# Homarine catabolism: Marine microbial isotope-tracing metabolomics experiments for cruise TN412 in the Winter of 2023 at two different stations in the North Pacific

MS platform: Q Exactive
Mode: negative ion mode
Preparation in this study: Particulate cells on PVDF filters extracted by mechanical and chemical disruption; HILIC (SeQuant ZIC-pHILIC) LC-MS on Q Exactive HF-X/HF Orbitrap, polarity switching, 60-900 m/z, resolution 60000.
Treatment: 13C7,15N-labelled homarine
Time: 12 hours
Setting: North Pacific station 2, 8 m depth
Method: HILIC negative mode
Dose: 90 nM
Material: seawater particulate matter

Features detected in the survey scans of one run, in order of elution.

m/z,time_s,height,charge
117.019,1436,1.1e5,-
164.082,1436,1.0e5,-
107.037,1436,5.8e4,-
178.025,1436,4.8e4,-
183.041,1436,4.1e4,-
214.080,1437,1.3e5,-
198.956,1437,4.3e4,-
132.019,1438,1.2e5,-
123.030,1438,1.2e5,-
93.045,1438,9.3e4,-
144.019,1438,7.1e4,-
176.082,1438,7.0e4,-
169.051,1438,5.9e4,-
138.913,1438,5.0e4,-
152.035,1438,5.0e4,-
119.048,1438,4.8e4,-
82.048,1438,4.3e4,-
236.079,1438,4.3e4,-
229.073,1438,4.0e4,-
183.067,1438,4.0e4,-
115.050,1439,1.5e5,-
80.000,1439,5.5e4,-
82.016,1440,5.1e4,-
129.055,1440,4.7e4,-
181.061,1440,3.8e4,-
117.020,1441,1.0e5,-
98.043,1442,5.4e4,-
61.001,1443,2.3e5,-
73.028,1443,2.0e5,-
253.903,1443,5.5e4,-
93.019,1443,4.7e4,-
64.005,1444,4.7e4,-
123.030,1445,1.4e5,-
106.016,1445,7.8e4,-
165.066,1445,5.8e4,-
183.052,1445,4.3e4,-
207.088,1446,8.4e4,-
197.068,1446,5.1e4,-
117.020,1447,1.3e5,-
185.046,1447,8.3e4,-
76.990,1448,3.2e5,-
218.068,1448,1.1e5,-
168.077,1448,9.4e4,-
169.025,1448,5.5e4,-
248.079,1448,4.9e4,-
163.025,1448,4.6e4,-
126.030,1449,3.1e5,-
128.046,1449,1.0e5,-
184.072,1449,6.8e4,-
171.040,1449,6.6e4,-
184.036,1449,5.5e4,-
174.941,1449,5.0e4,-
152.082,1449,4.9e4,-
100.022,1449,4.9e4,-
232.924,1449,4.0e4,-
92.032,1450,1.8e5,-
117.020,1450,1.3e5,-
117.029,1450,6.5e4,-
164.057,1450,5.5e4,-
71.024,1450,5.3e4,-
234.099,1450,4.2e4,-
247.084,1450,4.2e4,-
185.056,1451,5.0e4,-
153.049,1452,6.6e4,-
148.014,1452,6.4e4,-
123.991,1452,3.9e4,-
135.038,1453,1.0e5,-
112.998,1453,8.7e4,-
220.084,1453,8.4e4,-
112.027,1453,6.9e4,-
114.038,1453,5.8e4,-
157.025,1453,5.7e4,-
226.054,1453,1.7e5,-
147.030,1453,1.5e5,-
232.084,1453,8.2e4,-
223.083,1453,7.9e4,-
106.016,1453,7.1e4,-
109.023,1453,6.8e4,-
183.041,1453,6.2e4,-
203.093,1453,5.1e4,-
205.159,1453,4.3e4,-
117.020,1454,1.2e5,-
103.003,1454,7.6e4,-
265.910,1454,5.8e4,-
107.060,1454,5.7e4,-
280.906,1454,5.6e4,-
158.071,1454,4.4e4,-
118.014,1455,4.6e4,-
151.070,1456,5.2e4,-
106.029,1456,4.7e4,-
219.088,1457,9.9e4,-
126.038,1457,9.8e4,-
192.077,1457,8.3e4,-
140.034,1457,8.3e4,-
174.030,1457,6.2e4,-
174.078,1457,5.6e4,-
113.023,1457,5.6e4,-
226.073,1457,5.4e4,-
100.003,1458,3.8e5,-
115.014,1458,2.6e5,-
195.052,1458,8.2e4,-
99.008,1458,7.2e4,-
153.041,1458,7.2e4,-
82.016,1458,6.6e4,-
248.079,1458,5.2e4,-
146.024,1458,5.0e4,-
104.034,1458,4.6e4,-
67.029,1459,3.8e5,-
154.025,1459,1.4e5,-
108.056,1459,1.4e5,-
90.018,1459,9.9e4,-
151.014,1459,6.8e4,-
80.024,1459,6.8e4,-
87.027,1459,6.7e4,-
176.065,1459,5.3e4,-
194.068,1459,5.1e4,-
196.036,1459,4.6e4,-
145.025,1459,4.0e4,-
120.019,1460,3.5e5,-
116.024,1460,3.1e5,-
97.003,1460,3.0e5,-
117.019,1460,1.4e5,-
123.038,1460,1.4e5,-
149.054,1460,1.1e5,-
125.071,1460,7.1e4,-
70.029,1460,7.1e4,-
107.011,1460,5.8e4,-
73.040,1460,5.5e4,-
193.036,1460,4.4e4,-
123.067,1460,4.2e4,-
85.028,1461,1.1e5,-
204.053,1461,6.6e4,-
238.949,1461,6.3e4,-
163.025,1461,5.5e4,-
215.068,1461,4.4e4,-
346.878,1461,4.3e4,-
131.024,1461,3.9e4,-
256.911,1462,1.1e5,-
163.051,1462,1.0e5,-
165.030,1462,9.3e4,-
206.068,1462,8.9e4,-
164.065,1462,6.3e4,-
215.057,1462,6.2e4,-
100.998,1462,5.9e4,-
178.073,1462,5.5e4,-
202.062,1462,5.0e4,-
190.062,1463,1.2e5,-
102.055,1463,1.1e5,-
172.051,1463,1.0e5,-
78.918,1463,8.8e4,-
233.068,1463,7.9e4,-
244.084,1463,7.5e4,-
81.008,1463,6.1e4,-
280.898,1463,5.8e4,-
239.923,1463,5.6e4,-
61.004,1463,5.4e4,-
71.024,1463,4.9e4,-
115.003,1463,4.3e4,-
87.008,1464,2.5e5,-
61.002,1464,1.8e5,-
184.007,1464,1.0e5,-
189.041,1464,1.0e5,-
176.082,1464,6.0e4,-
145.040,1464,6.0e4,-
289.897,1464,6.0e4,-
246.100,1464,5.5e4,-
114.038,1464,4.5e4,-
101.060,1464,1.9e5,-
124.039,1464,1.2e5,-
117.019,1464,1.2e5,-
180.077,1464,1.1e5,-
121.003,1464,9.4e4,-
142.061,1464,9.1e4,-
235.084,1464,8.0e4,-
345.888,1464,8.0e4,-
184.072,1464,6.6e4,-
61.036,1464,6.3e4,-
113.023,1464,6.1e4,-
174.041,1464,5.7e4,-
195.088,1464,5.4e4,-
85.999,1464,5.2e4,-
140.965,1465,4.0e5,-
89.013,1465,2.4e5,-
217.073,1465,1.1e5,-
206.057,1465,7.6e4,-
333.880,1465,7.3e4,-
103.029,1465,7.1e4,-
152.034,1465,6.2e4,-
325.892,1465,4.9e4,-
259.920,1465,4.7e4,-
124.027,1465,4.4e4,-
67.001,1465,3.9e4,-
353.877,1466,7.5e4,-
165.049,1466,5.9e4,-
565.806,1466,5.2e4,-
117.091,1466,4.5e4,-
300.894,1467,8.1e4,-
439.845,1467,6.4e4,-
219.052,1467,5.6e4,-
459.841,1467,4.9e4,-
